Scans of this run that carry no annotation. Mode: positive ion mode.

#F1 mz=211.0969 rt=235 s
105.030 403
117.998 284
130.083 980
133.088 412
139.996 376
143.995 495
145.002 358
149.061 999
150.068 358
165.114 477
168.984 312
169.126 422
177.022 284
181.020 477
182.913 504
184.120 779
193.010 358
200.046 522

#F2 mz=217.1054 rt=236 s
87.046 151
123.041 149
125.993 166
126.037 164
139.073 151
146.904 174
154.944 131
165.137 151
171.982 128
174.999 143
177.093 125
177.946 125
194.969 228
194.989 149
199.125 125
204.058 138
211.013 174
217.106 999

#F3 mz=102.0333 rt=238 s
79.019 652
79.898 25
82.020 64
84.959 66
86.020 88
86.068 35
87.939 31
88.023 999
88.073 60
88.999 68
91.003 64
91.025 45
92.016 35
97.028 480
97.909 41
100.033 72

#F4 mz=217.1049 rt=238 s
105.037 199
128.982 203
129.018 203
129.059 150
133.970 171
144.098 252
149.013 248
151.841 357
151.979 256
154.057 227
162.067 248
169.990 183
174.951 162
176.995 240
190.097 252
194.941 191
195.922 207
217.105 999

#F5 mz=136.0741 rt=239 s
105.890 317
109.078 297
113.032 125
114.121 239
126.041 463
136.072 999

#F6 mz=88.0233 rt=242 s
79.016 234
88.024 999

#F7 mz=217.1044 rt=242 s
79.914 244
91.058 169
93.074 178
114.087 314
158.085 198
160.988 178
172.998 252
176.021 235
176.969 198
177.106 202
189.008 223
194.118 219
194.944 223
195.111 248
196.051 244
205.108 285
214.080 198
217.105 999

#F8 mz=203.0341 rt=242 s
84.963 555
97.902 416
125.985 527
126.983 481
140.041 546
142.976 481
143.996 999
144.106 444
144.994 416
160.987 453
162.010 971
178.969 500
179.001 518
186.097 611
186.980 481
191.094 620
198.138 490
200.094 574

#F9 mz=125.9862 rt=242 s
84.959 999
102.966 259
108.049 264
115.049 646
115.948 323
124.051 306

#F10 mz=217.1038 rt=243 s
99.115 111
101.060 115
105.038 157
126.153 101
129.978 72
134.080 91
135.121 190
143.995 76
152.145 89
167.056 111
172.961 128
173.000 78
176.990 144
177.027 99
183.026 87
195.000 107
195.050 148
217.103 999

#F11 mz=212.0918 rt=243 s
105.029 949
106.999 535
110.102 525
125.985 525
130.082 999
133.085 434
133.104 727
143.998 575
149.059 474
150.062 858
150.985 373
162.007 585
172.956 555
175.043 525
188.020 515
193.050 676
200.097 565
210.029 383

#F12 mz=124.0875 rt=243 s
90.023 34
91.029 244
93.020 244
96.088 283
100.031 322
102.030 258
111.996 249
124.088 999

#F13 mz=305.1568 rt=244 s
75.965 395
106.064 349
107.073 341
121.016 325
163.079 519
188.920 372
202.970 496
222.866 372
239.111 364
244.071 418
255.085 341
263.873 395
265.076 325
273.016 519
275.037 403
281.054 325
303.168 627
305.158 999

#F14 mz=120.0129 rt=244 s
76.055 344
79.018 542
96.997 620
97.028 138
97.995 603
101.948 568
106.037 310
113.962 344
120.014 999

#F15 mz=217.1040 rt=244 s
133.972 135
158.083 156
159.078 138
162.005 148
170.099 180
171.026 390
172.094 140
177.949 170
189.103 193
193.124 135
194.054 162
194.984 162
195.047 148
198.183 143
200.139 183
204.053 148
205.009 138
217.105 999

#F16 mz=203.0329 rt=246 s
84.965 733
101.056 719
130.086 613
143.996 999
144.103 693
144.994 826
158.083 453
162.006 559
163.002 466
174.040 759
175.067 626
178.998 613
181.030 959
186.103 586
188.975 519
189.125 919
197.006 786
197.990 586

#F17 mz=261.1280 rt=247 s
144.997 115
160.991 115
162.007 111
178.034 95
191.014 84
194.886 113
195.970 142
197.007 135
203.034 95
203.066 131
203.772 75
204.028 129
209.011 84
238.036 115
240.010 131
245.960 84
251.069 142
261.130 999

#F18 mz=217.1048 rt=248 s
93.976 206
105.036 144
116.000 233
135.091 152
135.861 171
143.050 222
152.867 113
160.988 253
170.961 148
171.138 171
175.093 222
178.071 155
179.999 148
194.004 187
195.139 155
195.998 194
210.932 202
217.105 999

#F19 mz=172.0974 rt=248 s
87.046 999
88.953 619
97.990 434
105.032 597
110.968 348
114.097 793
127.968 326
129.982 423
131.930 988
132.008 586
134.844 576
141.984 467
142.017 467
147.034 532
147.949 608
149.071 782
149.944 380
150.017 749

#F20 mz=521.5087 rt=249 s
95.012 324
207.112 340
265.857 312
290.970 284
362.921 284
371.152 346
386.987 403
418.241 340
433.934 346
451.490 329
479.168 324
486.861 454
498.495 999
498.989 624
504.822 312
507.494 937
507.582 494
510.488 290

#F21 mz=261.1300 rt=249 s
97.988 127
106.143 170
135.931 147
144.000 202
159.039 144
162.002 317
185.986 144
201.006 173
203.036 389
203.078 180
204.045 137
208.968 147
227.181 147
228.992 157
231.986 127
243.056 118
249.107 193
261.132 999

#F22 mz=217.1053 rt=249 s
99.081 284
105.031 509
107.086 316
129.061 335
133.969 297
138.046 284
147.986 271
151.979 309
152.983 374
153.970 277
156.965 419
159.084 258
159.971 322
174.983 290
177.006 284
183.102 335
213.978 284
217.104 999

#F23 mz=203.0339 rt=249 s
80.949 603
84.961 547
97.991 452
121.100 500
136.070 452
143.998 999
144.992 556
149.015 679
154.022 537
159.094 679
162.013 914
163.026 424
179.126 584
186.049 565
188.123 575
189.022 500
189.131 405
198.136 490

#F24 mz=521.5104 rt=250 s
183.950 542
208.996 423
218.075 474
226.996 466
330.937 550
372.896 483
425.990 432
429.975 449
433.954 593
437.216 449
486.190 576
487.111 491
489.492 635
498.489 830
498.583 508
499.003 779
507.500 999
507.994 525

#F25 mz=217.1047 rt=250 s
144.067 157
145.057 177
151.981 190
158.078 140
158.992 110
167.985 194
172.948 170
174.993 190
176.018 140
176.937 137
178.998 154
180.015 204
184.009 180
194.936 177
206.169 124
211.935 154
212.976 230
217.104 999

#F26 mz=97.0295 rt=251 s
96.053 266
96.999 571
97.028 999
97.079 390

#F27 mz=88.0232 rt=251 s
86.004 999
88.023 892

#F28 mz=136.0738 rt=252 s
84.047 247
94.064 205
97.990 229
117.034 373
126.041 355
136.074 999

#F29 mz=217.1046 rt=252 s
110.974 140
123.041 118
135.926 148
153.985 150
158.079 137
165.955 148
174.987 222
179.003 159
181.122 285
186.057 161
195.973 186
197.012 115
199.099 71
200.069 148
201.110 120
207.078 170
215.023 88
217.106 999

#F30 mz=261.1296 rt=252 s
97.994 140
114.089 119
131.002 179
131.045 164
160.983 135
196.973 91
197.102 112
203.038 83
206.038 153
214.872 91
220.052 96
220.938 109
221.041 119
222.050 130
239.951 156
255.953 215
259.115 109
261.129 999

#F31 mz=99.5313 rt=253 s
79.018 420
88.024 396
91.023 372
97.028 999

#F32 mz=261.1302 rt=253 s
84.961 382
109.026 429
136.920 181
143.994 422
153.005 302
162.008 389
167.048 402
172.094 107
185.101 268
189.126 241
195.992 389
203.027 503
204.031 261
221.044 315
244.055 255
250.864 148
261.127 999

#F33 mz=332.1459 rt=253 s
126.086 230
130.091 321
147.930 363
149.060 999
171.047 291
202.893 309
208.141 200
225.077 242
240.093 206
243.118 206
247.090 315
262.941 424
274.171 297
289.026 297
292.919 230
313.114 279
315.124 242
319.124 285

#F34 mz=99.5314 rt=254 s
79.014 140
87.001 320
88.024 279
97.029 999
97.089 59
97.996 292

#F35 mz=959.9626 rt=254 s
177.162 402
249.182 331
285.219 318
338.108 428
535.843 409
542.982 525
563.076 357
564.878 629
589.849 460
630.109 376
786.949 318
821.458 331
828.042 292
838.728 292
847.474 409
871.013 350
941.475 376
959.969 999

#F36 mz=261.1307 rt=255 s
110.978 215
111.077 98
143.993 186
172.099 124
178.058 171
180.013 153
180.921 175
220.005 157
221.050 113
221.225 80
234.099 124
237.028 168
240.028 193
243.025 150
245.106 160
245.168 80
258.907 168
261.130 999

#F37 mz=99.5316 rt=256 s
75.022 40
79.018 999
82.018 271
87.006 341
88.022 567
88.055 65
96.012 291
96.979 141
97.006 176
97.029 658
97.995 221

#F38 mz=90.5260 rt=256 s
76.512 198
79.017 727
79.520 220
82.523 205
85.523 265
87.005 190
88.022 999
88.305 63
88.525 201
88.537 224
88.584 37
90.528 235

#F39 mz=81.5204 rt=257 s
79.021 999

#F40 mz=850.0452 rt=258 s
129.054 207
167.076 264
234.954 235
279.989 199
295.190 219
399.806 199
451.989 223
495.949 223
586.643 199
601.339 207
622.923 207
667.524 256
674.766 260
738.623 227
762.018 280
807.999 999
809.055 215
850.043 248

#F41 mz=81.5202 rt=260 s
78.263 142
79.018 999
79.518 259

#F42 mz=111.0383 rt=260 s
79.017 399
87.003 999
88.024 511
88.055 84
95.033 471
95.046 107
97.027 786
98.021 303
99.015 303
100.014 387
100.032 342
101.042 348
106.035 354
109.115 62

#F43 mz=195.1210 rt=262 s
93.068 576
95.083 413
109.956 652
110.012 717
133.083 521
134.929 402
135.162 293
136.075 999
136.160 141
140.010 445
142.985 413
151.036 380
158.010 456
159.009 521
170.964 358
171.955 521
171.987 543
177.071 565

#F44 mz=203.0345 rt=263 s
101.062 404
101.986 575
110.976 676
116.993 646
142.978 616
143.997 494
144.105 585
144.998 676
148.043 596
149.127 424
161.129 404
162.008 999
163.076 434
174.087 605
174.132 555
178.990 838
179.120 515
198.135 515

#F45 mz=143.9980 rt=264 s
84.961 999
85.067 384
97.955 154
104.010 328
105.036 169
116.002 261
119.006 333
121.969 630
122.017 220
122.036 256
124.974 287
125.982 179
126.092 246
144.000 251

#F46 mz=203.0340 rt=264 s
84.960 508
87.046 622
98.978 500
101.058 368
101.947 430
128.948 394
133.965 324
143.998 999
144.994 526
148.097 526
162.011 517
169.118 421
176.020 394
179.000 535
189.041 596
189.971 464
192.084 535
192.887 394

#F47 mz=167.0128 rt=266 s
84.962 870
87.063 424
97.992 424
102.968 394
105.961 553
114.089 477
124.091 416
125.076 356
125.987 999
126.989 310
139.982 333
143.999 870
144.079 386
148.041 477
149.066 325
149.949 340
162.007 394
164.994 220

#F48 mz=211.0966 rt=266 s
88.951 598
105.033 515
125.088 505
125.983 463
130.084 556
143.998 577
149.056 999
150.065 659
152.953 258
163.025 587
167.010 340
173.134 536
175.096 628
183.999 546
193.042 258
200.001 494
206.046 433
211.094 608

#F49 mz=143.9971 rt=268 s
84.959 999
102.968 309
106.041 360
114.980 514
116.107 213
117.000 132
121.966 500
125.988 903
127.036 294
131.961 294
143.995 323

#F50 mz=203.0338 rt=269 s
84.959 435
97.991 451
111.853 354
132.037 451
139.113 467
143.997 411
144.993 862
161.059 314
162.007 999
163.005 354
163.023 725
172.094 306
178.974 362
180.017 427
184.949 354
189.068 580
189.996 346
198.004 435

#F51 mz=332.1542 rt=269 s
101.070 535
149.060 999
150.068 394
158.070 424
186.035 323
202.121 605
202.984 596
227.058 585
232.098 535
238.021 404
241.042 293
249.892 596
263.973 464
288.967 414
290.024 605
291.733 313
293.025 525
316.228 424

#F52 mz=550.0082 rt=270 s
119.958 397
192.901 433
211.065 433
211.950 433
299.929 463
337.056 448
337.106 764
379.014 404
395.479 433
505.076 411
510.003 426
519.007 999
519.534 470
527.001 433
527.488 411
528.002 441
531.338 419
545.955 478

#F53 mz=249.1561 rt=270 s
97.990 353
114.091 484
127.043 108
136.076 999
139.846 261
169.009 346
191.022 369
193.188 169
193.785 146
197.004 338
199.007 300
204.013 261
213.048 254
213.106 238
221.041 307
225.082 369
236.893 384

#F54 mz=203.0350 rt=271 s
84.961 560
87.043 724
113.962 560
119.960 450
130.082 494
136.088 351
138.973 549
143.994 999
144.048 439
144.105 373
145.001 637
145.872 395
162.008 922
169.993 351
178.998 505
181.012 692
186.133 483
186.996 384

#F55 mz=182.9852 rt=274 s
84.961 303
97.967 363
97.989 310
113.964 439
125.985 333
130.936 272
136.091 235
140.972 439
141.958 431
143.026 325
151.969 416
159.969 802
160.973 295
160.996 598
162.004 394
168.028 636
173.055 333
177.983 999

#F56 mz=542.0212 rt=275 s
168.974 235
245.062 281
276.949 277
341.917 264
349.967 235
368.963 231
385.962 264
386.005 252
395.487 541
452.863 318
498.489 850
498.786 248
498.989 384
507.497 999
507.997 252
510.009 636
521.040 239
523.475 285

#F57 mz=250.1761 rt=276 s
102.968 602
133.974 448
136.072 999
141.059 832
155.127 346
158.048 205
169.020 576
187.029 500
189.030 807
195.094 627
199.069 653
209.056 653
212.193 282
219.009 627
228.962 691
232.059 435
235.122 589
238.936 179

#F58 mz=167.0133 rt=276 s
84.960 745
102.968 832
124.088 912
125.081 323
125.101 254
125.986 999
126.987 306
128.051 300
130.012 243
130.968 277
133.099 294
143.033 277
143.998 237
151.095 300
155.045 289
162.006 283
163.027 300
165.063 300

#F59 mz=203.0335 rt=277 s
101.062 627
101.956 463
111.111 509
115.983 672
116.008 445
128.108 563
132.106 481
141.057 536
142.086 427
143.997 772
160.991 608
162.006 490
163.008 472
178.998 509
180.017 999
181.017 427
182.110 627
184.104 445

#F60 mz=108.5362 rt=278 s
87.005 382
89.631 29
96.012 268
97.029 440
97.512 314
98.511 999
99.279 228
100.519 337
106.494 405

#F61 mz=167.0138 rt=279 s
84.961 331
98.977 248
102.966 260
105.032 668
117.015 367
121.974 201
125.984 999
126.081 236
127.059 331
138.984 230
139.024 290
141.991 284
143.033 426
143.996 792
151.100 343
153.086 230
159.127 307
162.010 384

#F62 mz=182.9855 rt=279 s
97.969 999
101.949 336
113.965 276
125.996 403
137.097 440
139.102 455
141.959 507
158.090 194
159.976 410
165.091 440
169.046 567
177.973 261
180.026 350

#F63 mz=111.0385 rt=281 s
79.018 328
87.004 999
88.023 777
90.009 389
91.021 323
97.032 394
99.011 278
100.034 131
100.049 182
108.013 257

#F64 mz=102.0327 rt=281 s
79.018 610
80.016 96
80.033 111
82.024 67
88.023 999
88.040 132
88.091 31
89.026 101
90.089 21
91.028 206
91.858 33
92.024 62
97.028 651
97.128 43
100.034 111
102.036 81

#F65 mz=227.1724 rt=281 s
109.101 722
114.089 730
115.093 395
127.079 739
127.108 604
131.975 487
143.993 420
144.994 504
149.064 999
158.992 420
162.001 479
169.123 411
176.026 453
180.034 428
203.029 353
204.018 445
204.892 596
213.036 428

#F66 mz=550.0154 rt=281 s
95.010 512
228.917 555
254.990 487
296.195 555
337.101 538
343.002 504
365.143 495
407.459 623
442.484 487
451.114 606
477.045 589
508.590 452
519.004 512
526.509 743
526.996 999
527.997 495
538.843 512
543.964 470

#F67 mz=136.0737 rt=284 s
81.067 105
88.988 155
94.066 134
105.044 158
106.037 155
115.970 134
118.917 114
124.054 231
133.028 196
136.074 999

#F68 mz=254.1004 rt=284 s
87.046 203
114.091 241
143.107 224
153.978 220
162.906 229
172.098 999
172.128 224
173.982 220
176.982 279
177.138 224
191.985 195
195.111 271
195.964 224
212.900 237
214.042 207
232.113 199
237.212 212
254.103 889

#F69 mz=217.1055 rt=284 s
100.992 385
105.036 326
111.114 318
124.042 496
128.991 340
133.942 437
139.005 377
151.981 407
158.974 333
159.049 326
175.083 355
176.055 407
177.061 392
196.056 355
203.216 340
204.056 340
215.084 333
217.104 999

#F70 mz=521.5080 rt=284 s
185.130 422
233.886 390
234.966 382
252.037 414
285.965 479
311.252 422
319.937 406
356.146 430
404.479 406
422.076 552
451.397 414
451.925 382
492.563 544
493.574 398
498.489 999
499.493 447
503.790 406
507.994 959

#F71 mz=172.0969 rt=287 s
87.045 480
91.904 352
97.996 607
101.062 488
114.053 456
114.092 695
130.005 352
131.999 464
151.017 304
155.978 352
160.079 344
162.057 408
166.984 599
172.095 999

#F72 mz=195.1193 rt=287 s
89.060 508
90.974 442
109.958 450
136.073 999
139.949 524
140.011 401
153.951 565
153.975 540
154.084 377
154.949 524
158.113 393
159.007 467
164.040 369
170.976 418
171.013 540
174.833 360
179.001 344
179.104 500

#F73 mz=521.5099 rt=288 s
263.034 356
263.815 356
301.899 556
313.199 400
314.192 426
319.962 487
331.158 408
337.111 356
364.987 382
431.518 434
452.462 556
459.910 513
488.820 530
498.494 591
499.004 469
499.937 408
502.697 426
507.499 999

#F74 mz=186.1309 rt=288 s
84.957 437
97.992 572
98.100 354
113.966 666
119.978 572
141.092 500
143.964 531
143.998 999
144.997 624
145.930 593
146.083 479
162.012 562
162.077 905
162.904 468
163.071 479
163.123 416
164.121 853
186.134 385

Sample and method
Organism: Homo sapiens
MS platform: maXis (Bruker Daltonics maXis series)
Preparation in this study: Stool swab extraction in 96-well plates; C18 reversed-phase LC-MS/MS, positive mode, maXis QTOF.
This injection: material: human stool
Title: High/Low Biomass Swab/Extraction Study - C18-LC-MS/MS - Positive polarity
